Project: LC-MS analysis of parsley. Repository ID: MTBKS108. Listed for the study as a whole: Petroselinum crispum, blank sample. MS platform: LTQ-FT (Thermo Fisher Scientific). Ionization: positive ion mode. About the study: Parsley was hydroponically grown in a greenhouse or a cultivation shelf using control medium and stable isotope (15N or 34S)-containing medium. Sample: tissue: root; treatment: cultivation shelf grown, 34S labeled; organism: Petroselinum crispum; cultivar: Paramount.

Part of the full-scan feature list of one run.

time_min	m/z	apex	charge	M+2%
62.40	614.3437	4.1e4	-	-
62.55	745.2750	6.8e4	-	-
62.60	582.2646	4.9e4	1	-
62.60	610.2594	3.7e4	1	-
62.62	656.3011	9.2e4	1	8
62.62	726.2703	2.8e4	1	-
62.75	613.2967	3.2e4	1	-
62.81	743.2583	3.3e4	1	-
62.84	798.2846	3.0e4	1	-
62.90	600.2747	9.5e4	1	5
62.96	630.2852	6.9e4	1	-
62.96	406.2222	3.7e4	1	-
63.05	183.0863	2.7e4	-	-
63.07	786.2700	5.7e4	1	10
63.07	614.2973	2.9e4	-	-
63.10	509.2315	4.5e4	1	12
63.18	580.2488	2.7e4	1	-
63.20	612.2750	1.0e5	1	10
63.20	387.2277	3.9e4	1	-
63.32	743.2787	2.9e4	1	-
63.32	614.3198	2.7e4	-	-
63.36	758.2965	5.1e4	1	-
63.42	378.2637	2.7e4	1	-
63.45	727.2841	5.5e4	1	-
63.48	811.4473	3.1e4	1	13
63.51	584.2800	6.6e4	1	-
63.54	820.3066	4.3e4	1	14
63.54	552.2538	3.1e4	1	-
63.63	566.2528	7.7e4	1	12
63.63	630.2851	6.8e4	1	6
63.66	614.3120	3.0e4	-	-
63.98	405.2381	4.3e4	1	-
64.14	624.2944	2.8e4	1	9
64.23	577.2391	4.4e4	1	-
64.29	784.3053	7.8e4	1	-
64.29	572.2800	3.5e4	1	-
64.35	445.3059	4.4e4	1	-
64.44	382.1783	4.9e4	-	-
64.46	727.2844	4.6e4	1	8
64.46	610.2595	4.5e4	1	-
64.46	552.9051	3.1e4	-	-
64.49	380.1889	1.1e5	1	20
64.49	614.3369	3.5e4	-	-
64.49	691.1274	2.9e4	-	-
64.58	1338.6845	1.1e5	1	36
64.58	614.3493	3.6e4	-	-
64.58	552.9161	3.0e4	-	-
64.58	691.1409	2.8e4	-	-
64.64	501.1344	3.5e4	1	-
64.67	439.3569	6.0e4	1	-
64.67	396.2003	3.5e4	1	-
64.67	795.4525	3.0e4	1	18
65.07	568.2683	3.1e4	-	-
65.10	552.2537	4.1e4	1	-
65.10	596.2631	2.9e4	1	11
65.26	611.2809	6.1e4	1	8
65.30	608.2436	3.8e4	1	-
65.30	569.2689	3.5e4	-	-
65.33	729.2796	9.1e4	1	7
65.61	640.2695	5.5e4	1	-
65.64	387.3368	4.5e4	1	-
65.68	577.2389	3.4e4	-	-
65.82	451.2436	2.9e4	1	-
65.85	630.2852	5.5e4	-	-
65.98	183.0863	2.8e4	-	-
66.04	750.3381	1.1e5	1	-
66.07	667.2384	1.1e5	1	9
66.07	614.3357	2.9e4	-	-
66.29	598.2590	8.6e4	1	-
66.45	608.2435	4.4e4	1	-
66.48	718.3532	4.9e4	1	-
66.68	564.3792	4.5e4	1	-
66.71	318.3001	7.2e4	1	-
66.81	602.2164	3.3e4	1	-
67.25	753.3181	3.6e4	1	-
67.35	634.2959	9.1e4	1	-
67.35	614.3535	2.8e4	-	-
67.46	740.2860	2.7e4	1	-
67.61	1018.3333	8.4e4	1	13
67.61	621.2950	2.9e4	1	-
67.64	217.0489	3.5e4	1	-
67.66	598.2590	6.8e4	1	-
67.66	217.0492	6.5e4	1	-
67.66	564.2371	3.7e4	1	-
67.66	552.8966	2.7e4	-	-
67.68	361.2483	4.6e4	1	-
67.68	614.3302	3.0e4	-	-
67.74	717.4947	9.9e4	1	15
67.85	575.2234	2.9e4	-	-
67.88	593.2336	9.4e4	1	3
67.96	684.2595	3.6e4	1	-
68.09	944.5216	3.8e4	1	16
68.23	644.2489	3.4e4	1	9
68.23	627.2038	3.1e4	1	8
68.27	649.2043	3.2e4	1	10
68.44	579.2897	3.1e4	1	-
68.48	583.2550	4.9e4	1	-
68.61	566.2329	6.6e4	1	-
68.65	403.2225	4.9e4	1	-
68.77	706.2934	4.5e4	1	7
68.80	550.2580	6.1e4	1	12
68.80	610.2594	4.2e4	1	-
68.86	614.3270	2.7e4	-	-
68.99	582.2644	3.2e4	1	-
69.07	667.2808	3.1e4	1	-
69.15	622.2791	7.9e4	1	10
69.32	552.2738	3.9e4	1	11
69.40	419.2539	3.5e4	1	-
69.40	712.3112	3.1e4	1	-
69.43	437.2644	7.7e4	1	-
69.46	459.2463	2.7e4	1	-
69.53	550.2382	3.6e4	1	-
69.65	611.2814	7.6e4	1	7
69.65	718.3537	6.4e4	1	9
69.70	674.3122	3.7e4	1	-
69.75	812.4801	3.4e4	1	18
69.75	650.2913	3.2e4	1	-
69.77	729.2807	4.0e4	-	-
69.91	477.2218	7.5e4	-	-
69.91	552.8721	4.0e4	-	-
69.91	110.4529	3.4e4	-	-
69.94	1346.7041	4.3e4	1	-
69.96	614.2898	5.2e4	-	-
69.96	552.8630	4.9e4	3	-
69.96	425.2939	4.2e4	-	-
69.96	502.6043	3.1e4	-	-
69.98	552.3915	6.4e4	-	-
70.01	277.1421	1.3e5	-	-
70.01	555.2544	6.1e4	-	-
70.03	502.6392	1.3e5	-	-
70.03	1382.2042	1.2e5	-	-
70.03	615.7935	1.2e5	-	-
70.03	424.2152	1.1e5	-	-
70.03	394.9341	1.1e5	-	-
70.03	1348.9169	1.0e5	-	-
70.03	568.2500	7.7e4	-	-
70.03	963.5332	6.7e4	-	-
70.03	450.2236	6.5e4	-	-
70.03	552.9267	6.1e4	-	-
70.03	957.1232	5.9e4	-	-
70.03	181.0442	5.8e4	-	-
70.03	539.5957	5.6e4	-	-
70.03	561.7807	4.2e4	-	-
70.03	539.6360	4.1e4	-	-
70.03	215.8424	4.0e4	-	-
70.03	539.5700	4.0e4	-	-
70.03	517.3451	3.7e4	-	-
70.03	539.5825	3.5e4	-	-
70.06	789.8419	1.3e5	-	-
70.06	556.2327	9.4e4	-	-
70.06	553.2836	7.2e4	-	-
70.06	550.0011	6.8e4	-	-
70.06	544.4181	5.9e4	-	-
70.06	449.3800	5.2e4	-	-
70.06	1107.5151	4.7e4	-	-
70.06	406.2051	4.5e4	-	-
70.06	517.4695	4.1e4	-	-
70.08	1378.1348	9.7e4	2	-
70.08	243.1745	9.4e4	-	-
70.08	477.2161	8.2e4	-	-
70.08	310.0871	7.9e4	-	-
70.08	556.2558	7.6e4	-	-
70.08	475.2266	5.8e4	-	-
70.08	558.5816	5.7e4	-	-
70.08	553.2796	5.3e4	-	-
70.08	535.2281	5.3e4	-	-
70.08	555.0925	5.3e4	-	-
70.08	548.3004	5.2e4	-	-
70.08	489.2221	4.8e4	-	-
70.08	534.2440	4.4e4	-	-
70.08	523.7489	3.7e4	-	-
70.08	302.1742	3.7e4	-	-
70.08	549.4418	3.6e4	-	-
70.08	1380.0360	2.7e4	-	-
70.10	1125.8717	1.2e5	-	-
70.10	613.6919	1.2e5	-	-
70.10	966.1217	1.2e5	-	-
70.10	691.0764	1.1e5	-	-
70.10	450.5058	9.8e4	-	-
70.10	425.3047	9.7e4	-	-
70.10	483.0730	9.0e4	-	-
70.10	559.4501	8.1e4	-	-
70.10	460.7450	8.0e4	-	-
70.10	751.7728	7.9e4	-	-
70.10	480.1707	7.8e4	-	-
70.10	450.7883	7.7e4	-	-
70.10	520.9671	7.7e4	2	-
70.10	1129.4081	7.0e4	-	-
70.10	517.5932	6.8e4	-	-
70.10	553.2882	6.8e4	-	-
70.10	554.5226	6.3e4	-	-
70.10	320.1821	6.0e4	-	-
70.10	448.2598	5.5e4	-	-
70.10	551.9697	4.9e4	3	-
70.10	516.7255	4.9e4	-	-
70.10	482.7487	4.9e4	-	-
70.10	564.2773	4.3e4	-	-
70.10	572.2047	3.9e4	-	-
70.10	537.5743	3.9e4	-	-
70.10	489.2036	3.8e4	-	-
70.10	530.9633	3.6e4	-	-
70.10	1102.0121	3.1e4	-	-
70.13	839.1630	1.2e5	-	-
70.13	518.8377	1.2e5	-	-
70.13	921.4611	1.2e5	-	-
70.13	460.7389	1.2e5	-	-
70.13	671.9636	1.2e5	-	-
70.13	479.8504	1.2e5	-	-
70.13	480.4914	1.2e5	-	-
70.13	519.5873	1.1e5	2	-
70.13	518.0903	1.1e5	2	-
70.13	1343.8789	1.1e5	-	-
70.13	564.7201	1.1e5	-	-
70.13	482.1016	1.0e5	-	-
70.13	1353.9973	1.0e5	-	-
70.13	516.2312	1.0e5	-	-
70.13	520.7156	1.0e5	-	-
70.13	845.0777	1.0e5	-	-
70.13	561.6342	9.9e4	-	-
70.13	481.7788	9.8e4	-	-
70.13	391.2595	9.3e4	-	-
70.13	548.3094	9.1e4	-	-
70.13	1471.3437	8.6e4	3	-
70.13	550.2728	8.5e4	-	-
70.13	562.5124	8.4e4	-	-
70.13	560.7584	8.3e4	-	-
70.13	520.3389	8.2e4	-	-
70.13	449.9423	7.7e4	-	-
70.13	674.4836	7.5e4	-	-
70.13	559.8855	7.2e4	-	-
70.13	745.5393	7.0e4	-	-
70.13	841.1252	6.9e4	-	-
70.13	840.1428	6.8e4	-	-
70.13	480.8127	6.4e4	-	-
70.13	544.4036	6.3e4	-	-
70.13	1118.8675	6.2e4	-	-
70.13	451.0708	6.1e4	-	-
70.13	243.1731	6.0e4	-	-
70.13	842.1102	5.2e4	-	-
70.13	954.9017	4.6e4	-	-
70.13	750.9876	4.5e4	-	-
70.13	565.6079	4.3e4	-	-
70.13	501.0143	4.0e4	-	-
70.13	564.4259	4.0e4	-	-
70.13	563.9808	3.5e4	-	-
70.15	1105.7638	8.9e4	-	-
70.15	394.9314	8.7e4	-	-
70.15	425.3110	8.0e4	-	-
70.15	921.4772	7.3e4	-	-
70.15	519.9627	7.2e4	-	-
70.15	960.9591	7.1e4	-	-
70.15	368.6026	7.0e4	-	-
70.15	1124.4624	6.6e4	-	-
70.15	527.0727	6.3e4	-	-
70.15	670.7099	6.3e4	-	-
70.15	551.2316	5.8e4	-	-
70.15	749.4233	5.5e4	-	-
70.15	448.5393	4.5e4	-	-
70.15	483.3973	4.2e4	-	-
70.17	502.6127	1.2e5	-	-
70.17	423.2064	9.2e4	-	-
70.17	310.0872	5.5e4	-	-
70.17	489.2226	5.1e4	-	-
70.17	568.2501	3.9e4	-	-
70.17	421.2157	3.7e4	-	-
70.17	562.6592	2.9e4	-	-
70.20	394.9209	1.1e5	-	-
70.20	424.2153	1.0e5	-	-
70.20	564.7211	5.7e4	-	-
70.20	517.3442	4.3e4	-	-
70.22	614.3426	5.4e4	-	-
70.22	552.9146	2.8e4	-	-
70.22	517.4686	2.7e4	-	-
70.25	1113.4727	4.5e4	-	-
70.25	425.3145	3.9e4	-	-
70.29	391.2594	1.2e5	1	-
70.31	789.8511	3.7e4	-	-
70.31	389.2436	2.7e4	-	-
70.34	566.2339	8.1e4	1	-
70.34	502.6597	4.6e4	-	-
70.34	562.2224	3.2e4	-	-
70.45	614.3142	3.0e4	-	-
70.58	657.2855	5.3e4	1	-
70.58	566.2695	4.8e4	1	-
70.73	626.2905	3.1e4	1	-
70.78	405.2382	5.2e4	1	-
70.90	640.3063	8.1e4	1	6
70.90	583.2550	7.5e4	1	5
70.90	579.2899	3.4e4	1	-
70.98	614.3069	2.7e4	-	-
71.03	625.2065	1.0e5	1	7
71.05	487.1385	2.8e4	-	-
71.07	391.2500	4.7e4	1	-
71.10	1013.4436	4.7e4	1	22
71.10	552.9030	3.0e4	-	-
71.12	614.3348	4.0e4	-	-
71.12	389.2343	3.9e4	-	-
71.12	390.2399	2.8e4	-	-
71.15	777.4799	6.3e4	1	14
71.15	714.3220	2.9e4	1	-
71.17	614.3243	4.6e4	-	-
71.17	258.0397	4.5e4	1	-
71.22	552.8941	4.0e4	-	-
71.22	691.1124	4.0e4	-	-
71.24	217.0484	5.7e4	-	-
71.26	614.3409	3.3e4	-	-
71.26	579.2546	3.1e4	-	-
71.28	358.2374	5.0e4	-	-
71.35	614.2962	4.2e4	-	-
71.35	552.8667	3.7e4	-	-
71.38	247.0601	9.3e4	-	-
71.38	614.3162	4.5e4	-	-
71.38	552.8868	3.5e4	-	-
71.38	218.0528	2.9e4	-	-
71.40	614.3057	3.6e4	-	-
71.40	691.0897	3.0e4	-	-
71.43	493.2364	5.3e4	1	11
71.45	202.0259	3.4e4	-	-
71.47	593.3053	4.6e4	1	-
71.50	893.3375	4.2e4	1	-
71.50	691.1171	3.4e4	-	-
71.58	566.2327	3.6e4	1	-
71.64	694.4003	9.2e4	1	-
71.64	659.3633	7.3e4	1	8
71.64	375.2277	6.2e4	1	-
71.64	699.3556	3.6e4	1	-
71.76	596.2796	9.5e4	1	5
71.82	217.0495	6.0e4	-	-
71.96	389.2432	9.4e4	1	-
72.20	516.3083	3.6e4	1	-
72.29	614.2978	2.9e4	-	-
72.32	432.2378	5.5e4	1	-
72.35	583.2550	3.7e4	-	-
72.38	409.1619	5.4e4	-	-
72.38	795.3347	5.4e4	1	15
72.38	614.3201	2.7e4	-	-
72.44	614.3047	2.7e4	-	-
72.47	249.2058	2.9e4	1	-
72.77	586.2213	3.2e4	1	-
72.93	614.3138	8.1e4	-	-
72.93	394.9199	3.0e4	-	-
72.95	552.8869	8.5e4	-	-
72.95	502.6274	5.4e4	-	-
72.98	255.0890	3.5e4	-	-
72.98	552.8746	3.1e4	-	-
73.01	691.1102	9.4e4	-	-
73.01	425.3046	3.8e4	-	-
73.01	368.6006	3.0e4	-	-
73.03	614.3241	1.1e5	-	-
73.03	552.8971	9.1e4	-	-
73.03	502.6345	6.0e4	-	-
73.03	789.8376	5.7e4	-	-
73.03	921.4734	3.3e4	-	-
73.06	614.3425	1.1e5	-	-
73.06	552.9080	9.6e4	-	-
73.06	959.6761	8.7e4	-	-
73.06	650.1764	7.3e4	2	-
73.06	839.1616	6.1e4	-	-
73.06	524.1375	5.2e4	2	-
73.06	479.8500	4.8e4	-	-
73.06	561.6339	3.6e4	-	-
73.06	394.9355	3.4e4	-	-
73.06	449.3799	2.9e4	-	-
73.08	614.3351	1.2e5	-	-
73.08	962.2445	1.2e5	-	-
73.08	967.4221	9.9e4	-	-
73.08	747.0877	8.2e4	-	-
73.08	675.7511	7.6e4	-	-
73.08	563.8356	6.4e4	-	-
73.08	483.7232	5.0e4	-	-
73.08	966.1225	5.0e4	-	-
73.08	671.9625	4.9e4	-	-
73.08	520.7161	4.4e4	-	-
73.08	615.7942	4.4e4	-	-
73.08	960.9590	3.9e4	-	-
73.08	751.7731	3.8e4	-	-
73.08	425.3149	3.4e4	-	-
73.08	564.7210	3.2e4	-	-
73.08	895.2951	3.1e4	-	-
73.08	841.1250	3.1e4	-	-
73.08	480.8124	3.0e4	-	-
73.11	562.9529	1.1e5	-	-
73.11	516.9728	1.1e5	-	-
73.11	562.0730	1.1e5	-	-
73.11	614.7412	9.6e4	-	-
73.11	750.2051	9.3e4	-	-
73.11	612.6464	9.1e4	-	-
73.11	1124.1126	9.0e4	-	-
73.11	561.1957	8.9e4	-	-
73.11	1120.6091	8.5e4	-	-
73.11	1127.6376	8.3e4	-	-
73.11	1122.3579	7.7e4	-	-
73.11	673.2209	7.6e4	-	-
73.11	748.6431	7.3e4	-	-
73.11	518.4636	7.3e4	1	-
73.11	643.2165	7.2e4	1	-
73.11	481.1341	6.8e4	-	-
73.11	1125.8724	6.5e4	-	-
73.11	253.0793	6.4e4	1	-
73.11	610.5659	6.3e4	-	-
